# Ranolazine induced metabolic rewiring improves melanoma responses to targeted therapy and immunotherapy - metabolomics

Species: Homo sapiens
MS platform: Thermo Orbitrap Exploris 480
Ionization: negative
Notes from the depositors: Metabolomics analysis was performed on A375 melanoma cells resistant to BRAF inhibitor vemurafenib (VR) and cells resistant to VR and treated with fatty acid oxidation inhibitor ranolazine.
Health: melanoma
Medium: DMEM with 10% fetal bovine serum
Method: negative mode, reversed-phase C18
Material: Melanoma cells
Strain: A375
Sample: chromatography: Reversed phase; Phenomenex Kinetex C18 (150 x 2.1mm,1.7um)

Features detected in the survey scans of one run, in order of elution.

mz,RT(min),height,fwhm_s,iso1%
311.296,2.44,3.5e5,4,-
340.203,2.44,1.7e5,9,-
215.092,2.44,1.4e5,10,-
965.538,2.44,1.2e5,5,62
665.440,2.44,2.6e5,2,37
249.186,2.44,2.3e5,1,-
359.244,2.44,1.1e5,2,-
833.535,2.44,8.7e4,2,-
481.302,2.44,7.0e4,3,-
392.291,2.44,5.3e4,6,-
185.082,2.44,5.2e4,2,-
505.375,2.45,6.2e5,2,23
299.259,2.45,6.0e5,2,23
227.401,2.45,3.8e5,1,-
281.174,2.45,3.0e5,1,-
180.034,2.45,3.0e5,11,-
673.563,2.45,2.6e5,1,-
388.155,2.45,2.4e5,2,19
138.971,2.45,1.7e5,7,-
607.444,2.45,1.6e5,1,-
267.158,2.45,8.6e4,1,-
273.134,2.45,7.7e4,12,-
419.320,2.45,7.3e4,4,-
738.508,2.45,6.3e4,8,-
449.276,2.45,5.5e4,4,-
157.051,2.45,3.6e5,1,-
171.067,2.45,2.3e5,2,-
158.912,2.45,9.3e4,8,-
173.082,2.45,6.7e4,4,-
425.327,2.46,1.1e5,2,-
82.954,2.46,7.9e4,18,-
99.009,2.46,7.6e4,8,-
317.197,2.46,3.7e5,2,-
331.213,2.46,3.1e5,2,-
345.228,2.46,1.4e5,2,-
677.449,2.46,8.0e4,11,-
229.144,2.46,5.4e4,3,-
389.292,2.47,5.8e5,5,-
303.181,2.47,5.4e5,1,14
227.399,2.47,4.0e5,3,-
691.456,2.47,2.1e5,4,39
557.333,2.47,1.2e5,2,-
439.247,2.47,1.1e5,2,-
145.051,2.47,1.1e5,4,-
361.187,2.47,8.5e4,2,-
168.034,2.47,8.4e4,2,-
113.024,2.47,8.0e4,7,-
160.911,2.47,7.8e4,4,-
415.270,2.47,7.6e4,1,-
463.291,2.47,7.5e4,5,-
344.271,2.47,7.3e4,2,-
455.277,2.47,6.9e4,4,-
307.200,2.47,6.3e4,3,-
241.108,2.47,6.1e4,6,-
201.113,2.47,6.0e4,6,-
143.035,2.47,6.0e4,2,-
112.955,2.47,5.8e4,1,-
404.328,2.47,5.7e4,4,-
745.502,2.47,1.3e5,2,-
895.535,2.47,9.1e4,3,-
554.289,2.47,2.8e5,3,28
129.092,2.47,1.1e5,1,-
101.061,2.47,7.5e4,3,-
393.286,2.47,6.8e4,4,-
198.932,2.47,5.9e4,2,-
229.108,2.47,5.5e4,5,-
100.004,2.47,5.4e4,7,-
451.325,2.47,5.2e4,4,-
87.009,2.48,3.6e5,20,-
289.166,2.48,3.6e5,2,-
487.419,2.48,9.1e4,2,-
243.160,2.48,6.9e4,5,-
277.051,2.48,6.3e4,2,-
121.944,2.48,6.2e4,15,-
94.925,2.48,6.1e4,4,-
342.173,2.48,1.3e5,6,-
393.296,2.48,1.3e5,8,-
474.347,2.48,9.2e4,2,-
404.143,2.48,5.7e4,2,-
180.034,2.49,3.3e5,3,-
275.150,2.49,3.3e5,1,-
429.214,2.49,2.0e5,3,-
807.502,2.49,1.8e5,3,-
513.238,2.49,6.9e4,5,-
670.300,2.49,5.3e4,7,-
269.212,2.49,4.3e5,2,22
143.108,2.49,1.4e5,6,-
618.485,2.49,1.0e5,17,-
599.507,2.49,6.9e4,1,-
647.466,2.49,6.3e4,11,-
389.292,2.50,4.9e5,6,-
341.270,2.50,2.1e5,2,-
406.263,2.50,6.3e4,3,-
489.269,2.50,6.1e4,6,-
225.186,2.50,3.4e5,2,-
369.301,2.50,2.1e5,2,-
555.481,2.50,1.1e5,3,-
429.286,2.51,1.9e5,2,-
219.175,2.51,1.3e5,3,-
285.244,2.51,6.6e4,2,-
